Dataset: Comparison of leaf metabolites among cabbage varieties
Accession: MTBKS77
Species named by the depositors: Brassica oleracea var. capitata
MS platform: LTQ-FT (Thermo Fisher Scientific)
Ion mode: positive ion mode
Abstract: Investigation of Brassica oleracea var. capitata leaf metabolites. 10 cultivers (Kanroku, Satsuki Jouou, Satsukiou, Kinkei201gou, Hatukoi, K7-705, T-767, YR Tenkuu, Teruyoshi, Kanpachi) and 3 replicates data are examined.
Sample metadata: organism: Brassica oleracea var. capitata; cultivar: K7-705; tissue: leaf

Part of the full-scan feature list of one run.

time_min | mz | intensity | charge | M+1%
48.07 | 1139.851 | 8.9e3 | - | -
48.10 | 1116.858 | 9.1e3 | 1 | 81
48.10 | 1024.786 | 7.9e3 | - | -
48.13 | 1425.041 | 1.1e4 | - | -
48.13 | 718.539 | 1.0e4 | - | -
48.13 | 391.284 | 1.0e4 | - | -
48.16 | 554.176 | 5.0e4 | - | -
48.16 | 381.036 | 4.7e4 | - | -
48.20 | 380.039 | 2.7e4 | - | -
48.20 | 716.553 | 2.6e4 | - | -
48.20 | 469.354 | 2.1e4 | - | -
48.20 | 1495.722 | 2.0e4 | - | -
48.20 | 724.457 | 1.2e4 | - | -
48.23 | 608.268 | 1.1e4 | - | -
48.26 | 308.000 | 3.5e4 | - | -
48.26 | 309.998 | 2.6e4 | - | -
48.26 | 376.021 | 2.0e4 | - | -
48.29 | 1085.693 | 9.9e3 | - | -
48.35 | 1136.827 | 1.2e4 | - | -
48.35 | 827.563 | 1.1e4 | - | -
48.35 | 702.523 | 1.1e4 | - | -
48.38 | 612.208 | 1.2e4 | - | -
48.41 | 311.995 | 1.3e4 | - | -
48.41 | 715.455 | 9.8e3 | - | -
48.41 | 1154.161 | 8.1e3 | - | -
48.45 | 327.271 | 2.4e4 | - | -
48.45 | 1061.516 | 1.3e4 | - | -
48.45 | 1084.517 | 1.0e4 | - | -
48.45 | 596.476 | 9.9e3 | - | -
48.45 | 379.048 | 9.6e3 | - | -
48.48 | 716.584 | 1.4e4 | - | -
48.48 | 1395.972 | 1.1e4 | - | -
48.51 | 1140.864 | 1.1e4 | - | -
48.54 | 685.496 | 2.0e4 | - | -
48.54 | 378.018 | 1.2e4 | - | -
48.57 | 376.021 | 2.1e4 | - | -
48.57 | 1119.768 | 1.1e4 | - | -
48.57 | 1116.865 | 1.0e4 | - | -
48.60 | 1153.657 | 1.4e4 | - | -
48.60 | 1138.847 | 1.3e4 | - | -
